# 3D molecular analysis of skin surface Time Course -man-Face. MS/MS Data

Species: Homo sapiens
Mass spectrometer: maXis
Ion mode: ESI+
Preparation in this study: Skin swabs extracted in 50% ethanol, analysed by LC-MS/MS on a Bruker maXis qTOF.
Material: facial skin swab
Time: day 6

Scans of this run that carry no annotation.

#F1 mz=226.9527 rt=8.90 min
MZ,Rel. Int. [%]
105.061,38
145.893,15
158.964,100
225.104,55

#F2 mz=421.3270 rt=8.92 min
MZ,Rel. Int. [%]
361.167,18
369.777,25
411.846,13
415.766,10
419.226,13
419.272,21
419.290,22
419.332,5
421.326,100

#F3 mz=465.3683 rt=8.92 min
MZ,Rel. Int. [%]
129.071,18
145.097,7
158.961,11
169.924,9
209.202,10
226.945,12
238.934,7
250.049,7
265.952,4
309.782,7
317.881,12
353.178,12
357.278,13
382.095,8
385.678,13
386.926,14
393.938,14
397.244,12
398.303,12
401.328,8
417.773,9
441.374,14
454.797,8
459.098,4
460.395,5
462.392,10
463.356,82
465.371,100

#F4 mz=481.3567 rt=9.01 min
MZ,Rel. Int. [%]
226.954,29
275.180,20
316.934,20
361.859,18
365.232,14
365.282,100
366.279,46
379.295,41
398.303,20
407.288,20
420.820,30
422.341,29
423.130,30
423.328,22
424.349,21
431.863,25
441.281,16
441.296,12
441.304,22
442.277,33
442.323,32
443.471,13
444.746,32
446.006,16
475.090,20
478.292,22
478.371,20
479.351,26

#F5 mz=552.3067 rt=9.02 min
MZ,Rel. Int. [%]
142.938,71
143.941,12
144.927,12
161.096,15
277.221,13
279.230,11
339.862,12
444.794,11
456.113,12
457.380,10
484.366,10
511.175,11
511.280,100
512.295,46
513.285,11
514.295,12
516.277,12
524.368,12
529.293,19
530.339,13
531.291,12
545.658,11
549.295,12
549.453,20
550.415,10
550.472,12
550.641,19
552.303,11

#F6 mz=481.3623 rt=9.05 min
MZ,Rel. Int. [%]
245.943,11
250.251,10
286.170,9
291.355,9
299.190,11
301.352,9
345.899,7
365.279,58
366.286,19
367.285,20
368.870,7
379.314,9
382.787,7
405.308,11
407.286,9
421.989,6
422.308,7
422.893,10
423.320,39
424.360,7
437.048,10
441.297,25
441.817,9
442.353,8
479.246,7
479.325,14
479.359,10
481.362,100

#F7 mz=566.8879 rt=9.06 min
MZ,Rel. Int. [%]
158.962,23
226.950,59
243.279,10
247.904,14
248.161,18
284.204,14
294.940,25
310.301,12
361.798,10
362.878,10
362.927,100
363.011,9
363.935,12
364.913,9
365.807,7
367.324,7
392.335,9
430.911,61
431.914,30
432.914,14
475.398,8
489.329,11
503.367,16
506.278,13
533.348,11
563.487,9
565.364,13
566.894,8

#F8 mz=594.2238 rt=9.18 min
MZ,Rel. Int. [%]
120.984,27
142.938,33
152.007,39
200.065,100
200.088,34
202.060,29
202.101,28
216.080,30
226.948,32
230.116,34
255.094,31
257.116,28
268.132,29
269.129,31
285.016,31
295.199,31
312.341,39
320.868,34
320.971,31
335.182,34
345.969,42
456.832,42
475.317,39
525.398,31
590.869,32
591.486,40
592.442,38
592.494,55

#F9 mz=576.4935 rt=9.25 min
MZ,Rel. Int. [%]
123.040,7
136.983,8
153.091,11
164.922,8
184.888,7
202.061,6
207.097,8
211.069,7
226.952,11
261.022,10
269.119,7
292.235,11
308.295,11
368.740,8
393.313,6
408.251,8
438.176,6
450.861,9
479.664,7
501.047,10
556.319,7
559.393,12
573.261,11
573.395,13
574.429,9
574.477,9
574.787,7
576.491,100

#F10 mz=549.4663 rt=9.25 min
MZ,Rel. Int. [%]
92.062,12
142.940,17
169.006,10
200.945,12
226.954,15
249.190,9
249.225,10
256.966,11
296.257,13
297.230,8
321.175,12
377.262,9
412.844,14
463.299,8
481.147,12
481.278,11
484.283,11
511.267,14
530.492,12
537.045,19
538.166,16
546.374,22
546.415,12
546.478,13
547.404,26
547.496,9
547.869,14
549.463,100

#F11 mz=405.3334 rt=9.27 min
MZ,Rel. Int. [%]
85.066,30
135.000,15
179.157,13
226.942,18
248.208,18
272.042,17
303.172,10
351.070,24
362.351,30
365.144,19
403.195,19
403.351,16
405.333,100

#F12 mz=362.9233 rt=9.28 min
MZ,Rel. Int. [%]
114.074,7
158.964,24
226.952,100
226.989,11
227.962,9
342.770,11
360.324,12
361.166,9
361.206,6
361.317,8

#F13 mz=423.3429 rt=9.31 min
MZ,Rel. Int. [%]
199.157,10
238.985,6
242.196,4
288.119,10
309.781,12
340.963,7
352.884,10
358.142,9
359.956,9
402.184,9
420.126,4
421.240,7
421.350,7
423.343,100

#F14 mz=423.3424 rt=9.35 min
MZ,Rel. Int. [%]
93.069,26
154.055,34
216.920,34
218.911,33
226.953,25
231.092,23
255.173,20
304.073,32
314.941,25
353.288,18
401.462,18
421.191,27
421.310,20
421.354,26
423.337,100

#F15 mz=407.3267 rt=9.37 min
MZ,Rel. Int. [%]
178.093,24
222.861,15
226.947,12
266.169,16
275.001,4
287.052,14
405.247,20
407.327,100

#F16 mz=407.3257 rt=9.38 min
MZ,Rel. Int. [%]
184.879,19
204.829,14
226.951,15
250.173,20
272.131,15
320.173,14
361.317,13
405.170,18
405.264,10
405.340,17
407.327,100

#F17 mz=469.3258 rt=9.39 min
MZ,Rel. Int. [%]
183.135,17
200.062,32
225.068,10
226.957,17
251.063,14
320.041,13
320.319,18
330.975,11
417.381,9
428.411,8
465.559,7
466.380,21
466.540,30
467.343,33
467.373,34
467.777,7
469.327,100

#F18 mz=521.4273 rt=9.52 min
MZ,Rel. Int. [%]
184.890,52
200.102,64
226.949,100
249.177,72
250.184,39
280.224,48
333.049,58
388.810,56
399.777,44
453.186,64
454.842,50
469.871,9
480.832,47
498.906,59
519.350,39
519.383,45

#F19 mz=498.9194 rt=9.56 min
MZ,Rel. Int. [%]
158.964,10
225.782,13
226.951,100
227.959,10
228.958,8
229.262,6
294.939,15
356.366,7
362.930,22
363.036,5
385.227,7
388.841,4
428.732,6
429.144,9
429.331,11
430.345,5
430.923,9
431.911,7
432.258,7
432.904,7
434.400,8
437.967,7
456.120,6
459.386,8
478.461,9
497.200,4
497.334,11
497.402,12

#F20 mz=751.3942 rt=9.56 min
MZ,Rel. Int. [%]
147.117,23
158.963,45
315.058,26
333.063,29
397.226,23
547.304,25
575.325,24
655.322,23
669.458,30
669.941,25
693.344,68
694.340,35
695.354,34
696.346,36
709.379,98
710.387,60
711.375,100
712.371,26
725.459,27
728.851,23
730.141,33
731.465,31
748.187,25
748.518,71
748.623,29
748.884,23
749.547,47
749.701,34

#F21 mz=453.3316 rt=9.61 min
MZ,Rel. Int. [%]
163.146,62
180.981,73
191.013,86
216.926,54
226.956,89
259.022,49
261.037,65
278.820,44
362.923,33
398.370,97
430.903,57
450.371,43
451.216,30
451.347,67
451.753,67
453.333,100

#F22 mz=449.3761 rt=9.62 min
MZ,Rel. Int. [%]
175.036,18
187.032,21
188.980,22
189.991,15
226.954,22
244.917,17
259.023,23
260.829,10
261.022,16
265.134,14
268.852,10
350.787,21
370.811,18
378.907,16
379.907,16
447.281,19
447.353,30
447.424,13
449.379,100

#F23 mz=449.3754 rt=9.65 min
MZ,Rel. Int. [%]
107.968,25
149.133,40
178.982,34
188.980,19
190.980,23
216.923,25
223.105,16
226.954,24
235.128,31
243.937,31
249.184,33
259.022,23
261.012,28
311.848,28
350.809,39
368.813,35
372.821,25
381.304,20
444.691,11
446.317,18
446.994,42
447.217,18
447.348,27
447.411,20
449.380,100

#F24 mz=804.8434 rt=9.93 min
MZ,Rel. Int. [%]
158.968,29
160.967,17
226.952,100
228.949,15
243.909,19
273.765,15
278.023,13
287.160,20
294.940,20
299.193,14
317.909,21
362.924,31
430.919,87
469.238,15
566.886,20
566.931,21
577.902,14
603.407,15
605.854,16
634.844,19
634.883,13
637.336,14
641.140,14
702.846,26
735.466,19
744.665,15
770.862,14
801.681,24
